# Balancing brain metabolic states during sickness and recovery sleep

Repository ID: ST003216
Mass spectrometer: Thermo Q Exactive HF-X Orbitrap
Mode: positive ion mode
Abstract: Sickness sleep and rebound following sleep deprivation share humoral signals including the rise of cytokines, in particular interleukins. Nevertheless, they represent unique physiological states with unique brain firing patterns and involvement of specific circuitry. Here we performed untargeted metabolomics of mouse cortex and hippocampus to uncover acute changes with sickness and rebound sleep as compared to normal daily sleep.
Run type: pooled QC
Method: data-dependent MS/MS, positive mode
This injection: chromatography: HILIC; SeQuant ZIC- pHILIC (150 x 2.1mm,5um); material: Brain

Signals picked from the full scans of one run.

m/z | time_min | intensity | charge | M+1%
141.0657 | 1.83 | 1.2e6 | - | -
290.2320 | 1.83 | 1.1e6 | - | -
254.1148 | 1.83 | 1.1e6 | - | -
188.1280 | 1.83 | 1.1e6 | - | -
147.0651 | 1.83 | 8.9e5 | - | -
144.1018 | 1.83 | 7.8e5 | - | -
139.0501 | 1.83 | 7.5e5 | - | -
213.1133 | 1.83 | 7.1e5 | - | -
344.2062 | 1.83 | 7.0e5 | - | -
188.0917 | 1.83 | 6.2e5 | - | -
116.0705 | 1.83 | 5.3e5 | - | -
204.0531 | 1.84 | 2.0e6 | - | -
232.1541 | 1.84 | 1.2e6 | - | -
391.2835 | 1.84 | 5.2e5 | - | -
101.0708 | 1.85 | 9.5e5 | - | -
239.1057 | 1.85 | 8.8e5 | - | -
212.1191 | 1.85 | 4.8e5 | - | -
382.3001 | 1.85 | 4.1e5 | - | -
302.3241 | 1.85 | 3.7e5 | - | -
483.3258 | 1.85 | 3.6e5 | - | -
210.1334 | 1.87 | 3.7e6 | 1 | 9
194.1174 | 1.87 | 1.3e6 | - | -
369.3509 | 1.87 | 7.5e5 | - | -
198.0070 | 1.87 | 7.4e5 | - | -
244.1177 | 1.87 | 5.3e5 | - | -
314.1461 | 1.87 | 4.4e5 | - | -
331.2836 | 1.87 | 4.3e5 | - | -
156.9806 | 1.88 | 1.6e6 | - | -
176.9711 | 1.88 | 1.5e6 | - | -
284.3039 | 1.88 | 8.4e5 | - | -
156.9905 | 1.88 | 4.7e5 | - | -
148.0967 | 1.88 | 4.5e5 | - | -
193.0946 | 1.88 | 4.3e5 | - | -
125.0361 | 1.89 | 7.2e5 | - | -
209.0684 | 1.89 | 5.8e5 | - | -
198.9529 | 1.89 | 4.1e5 | - | -
168.0688 | 1.89 | 3.7e5 | - | -
404.3728 | 1.91 | 4.2e6 | 1 | 22
167.1541 | 1.91 | 8.6e5 | - | -
169.1222 | 1.91 | 3.5e5 | - | -
224.1278 | 1.92 | 3.1e6 | - | -
234.0767 | 1.92 | 2.5e6 | - | -
90.0913 | 1.92 | 4.6e5 | - | -
284.2577 | 1.94 | 3.8e5 | - | -
257.1525 | 1.95 | 1.7e6 | 1 | 11
86.0599 | 1.95 | 1.3e6 | - | -
212.0898 | 1.95 | 5.3e5 | - | -
251.0464 | 1.95 | 3.5e5 | - | -
250.0506 | 1.97 | 3.1e6 | 1 | 8
212.1190 | 1.97 | 4.9e5 | - | -
212.1027 | 2.00 | 3.7e5 | - | -
397.2709 | 2.01 | 8.1e5 | - | -
150.0266 | 2.01 | 6.3e5 | - | -
212.0712 | 2.01 | 4.0e5 | - | -
284.3340 | 2.02 | 3.8e5 | - | -
184.1695 | 2.03 | 2.4e6 | 1 | 14
102.1276 | 2.03 | 3.9e5 | - | -
130.1589 | 2.05 | 8.0e5 | - | -
119.0854 | 2.06 | 2.8e6 | - | -
464.1424 | 2.09 | 4.6e5 | - | -
381.2968 | 2.11 | 1.8e6 | - | -
770.6664 | 2.11 | 4.5e5 | 1 | 59
114.0661 | 2.12 | 4.4e6 | - | -
119.0854 | 2.12 | 3.7e6 | - | -
157.1222 | 2.12 | 4.2e5 | - | -
190.0497 | 2.14 | 7.0e5 | - | -
284.2858 | 2.14 | 4.4e5 | - | -
284.2871 | 2.15 | 5.2e5 | - | -
174.1487 | 2.17 | 4.3e6 | - | -
119.0854 | 2.17 | 3.0e6 | - | -
177.0545 | 2.17 | 1.4e6 | - | -
116.1069 | 2.19 | 7.7e6 | 1 | 4
157.1334 | 2.19 | 6.2e6 | 1 | 7
141.1385 | 2.19 | 5.1e6 | 1 | 6
185.1647 | 2.19 | 3.8e6 | - | -
96.0807 | 2.19 | 3.5e6 | - | -
111.0916 | 2.19 | 3.2e6 | - | -
140.1262 | 2.19 | 3.0e6 | - | -
115.1229 | 2.19 | 2.3e6 | - | -
130.0498 | 2.19 | 2.0e6 | - | -
72.0807 | 2.19 | 1.8e6 | - | -
159.1491 | 2.19 | 1.7e6 | - | -
184.1807 | 2.19 | 1.5e6 | - | -
98.0963 | 2.19 | 1.5e6 | - | -
114.1106 | 2.19 | 1.4e6 | - | -
210.1962 | 2.19 | 1.3e6 | - | -
212.2119 | 2.19 | 1.2e6 | - | -
160.1330 | 2.19 | 1.2e6 | - | -
158.1175 | 2.19 | 1.1e6 | - | -
182.1651 | 2.19 | 6.1e5 | - | -
70.0651 | 2.19 | 5.6e5 | - | -
527.3108 | 2.19 | 5.4e5 | - | -
140.1069 | 2.19 | 4.6e5 | - | -
143.1542 | 2.19 | 4.5e5 | - | -
171.1490 | 2.19 | 3.6e5 | - | -
187.1804 | 2.19 | 3.5e5 | - | -
144.9820 | 2.22 | 3.3e6 | 1 | 4
118.0861 | 2.32 | 4.9e6 | - | -
144.9821 | 2.32 | 2.7e6 | - | -
198.0524 | 2.34 | 7.6e6 | - | -
114.0661 | 2.41 | 6.0e6 | - | -
203.1833 | 2.45 | 5.7e6 | - | -
302.1957 | 2.53 | 1.6e6 | 1 | 16
359.2169 | 2.54 | 4.1e5 | - | -
117.0909 | 2.56 | 5.5e5 | - | -
544.4563 | 2.60 | 2.7e6 | 1 | 32
110.0712 | 2.60 | 2.0e6 | - | -
573.4910 | 2.60 | 3.9e5 | - | -
118.0861 | 2.61 | 4.6e6 | - | -
202.2042 | 2.61 | 6.1e5 | - | -
196.1541 | 2.61 | 3.7e5 | - | -
127.0865 | 2.63 | 4.8e5 | - | -
240.1801 | 2.63 | 3.6e5 | - | -
114.0661 | 2.66 | 6.9e6 | - | -
198.0525 | 2.66 | 5.2e6 | - | -
98.0712 | 2.66 | 4.5e6 | - | -
104.1069 | 2.66 | 1.5e6 | - | -
663.4526 | 2.66 | 3.5e5 | 1 | 55
516.4251 | 2.67 | 2.4e6 | 1 | 30
428.2748 | 2.67 | 4.3e5 | - | -
572.4875 | 2.68 | 1.3e6 | - | -
115.0946 | 2.70 | 7.3e5 | - | -
204.1241 | 2.72 | 4.5e5 | - | -
135.0664 | 2.72 | 4.3e5 | - | -
114.0661 | 2.75 | 7.1e6 | - | -
98.0712 | 2.77 | 7.0e6 | - | -
101.0709 | 2.77 | 3.9e6 | - | -
99.0552 | 2.77 | 3.9e6 | - | -
126.1025 | 2.77 | 3.6e6 | 1 | 6
97.0760 | 2.77 | 3.1e6 | - | -
165.1134 | 2.77 | 2.3e6 | - | -
87.0916 | 2.77 | 2.1e6 | - | -
153.1134 | 2.77 | 2.1e6 | - | -
140.0818 | 2.77 | 1.8e6 | - | -
81.0447 | 2.77 | 1.5e6 | - | -
526.2921 | 2.77 | 1.4e6 | 1 | 34
76.0392 | 2.77 | 1.2e6 | - | -
178.1086 | 2.77 | 1.1e6 | - | -
115.0501 | 2.77 | 1.1e6 | - | -
142.0974 | 2.77 | 8.9e5 | - | -
464.3127 | 2.77 | 5.2e5 | - | -
87.0552 | 2.77 | 4.5e5 | - | -
86.0837 | 2.77 | 3.9e5 | - | -
74.0600 | 2.78 | 2.8e6 | - | -
103.0865 | 2.78 | 1.2e6 | - | -
115.0865 | 2.78 | 8.5e5 | - | -
426.3568 | 2.78 | 6.9e5 | - | -
127.0865 | 2.78 | 5.8e5 | - | -
70.0651 | 2.78 | 5.7e5 | - | -
180.1593 | 2.78 | 5.1e5 | - | -
129.1021 | 2.78 | 3.6e5 | - | -
132.1018 | 2.79 | 4.7e6 | - | -
180.1242 | 2.79 | 4.5e5 | - | -
202.1561 | 2.81 | 1.3e6 | - | -
176.0930 | 2.81 | 1.1e6 | - | -
149.0821 | 2.81 | 1.0e6 | - | -
502.2917 | 2.81 | 8.9e5 | - | -
192.1242 | 2.81 | 7.6e5 | - | -
177.1134 | 2.81 | 5.9e5 | - | -
154.0974 | 2.81 | 4.9e5 | - | -
202.1089 | 2.81 | 4.9e5 | - | -
175.0978 | 2.81 | 4.3e5 | - | -
276.1954 | 2.81 | 3.9e5 | - | -
202.2025 | 2.82 | 1.3e6 | - | -
327.2523 | 2.82 | 1.0e6 | - | -
272.1851 | 2.82 | 5.0e5 | - | -
102.0913 | 2.85 | 6.0e6 | - | -
114.0661 | 2.86 | 6.9e6 | 1 | 4
74.0963 | 2.86 | 3.4e6 | - | -
166.0974 | 2.86 | 2.7e6 | 1 | 10
488.3937 | 2.86 | 1.0e6 | 1 | 34
482.3233 | 2.86 | 6.3e5 | - | -
313.1753 | 2.86 | 5.8e5 | - | -
122.0964 | 2.86 | 4.9e5 | - | -
306.1807 | 2.86 | 3.9e5 | - | -
137.1073 | 2.86 | 3.5e5 | - | -
207.1238 | 2.88 | 1.4e6 | - | -
355.2836 | 2.88 | 1.3e6 | - | -
94.0651 | 2.88 | 7.8e5 | - | -
124.0522 | 2.88 | 7.6e5 | - | -
241.1543 | 2.88 | 4.7e5 | - | -
647.4576 | 2.88 | 4.5e5 | - | -
208.1078 | 2.88 | 4.5e5 | - | -
190.0971 | 2.88 | 4.3e5 | - | -
210.0793 | 2.89 | 3.9e6 | 1 | 10
284.1964 | 2.89 | 1.4e6 | 1 | 15
480.3077 | 2.89 | 1.0e6 | - | -
193.1333 | 2.89 | 7.0e5 | - | -
225.1343 | 2.89 | 3.9e5 | - | -
243.0873 | 2.89 | 3.9e5 | - | -
106.0862 | 2.90 | 2.5e6 | - | -
230.1398 | 2.90 | 8.4e5 | - | -
110.0712 | 2.92 | 7.0e6 | - | -
112.0868 | 2.92 | 6.7e6 | - | -
524.3703 | 2.92 | 4.9e6 | 1 | 27
122.0712 | 2.92 | 3.9e6 | - | -
151.0978 | 2.92 | 3.8e6 | - | -
111.0916 | 2.92 | 3.1e6 | - | -
101.0345 | 2.92 | 2.5e6 | - | -
137.0821 | 2.92 | 2.2e6 | - | -
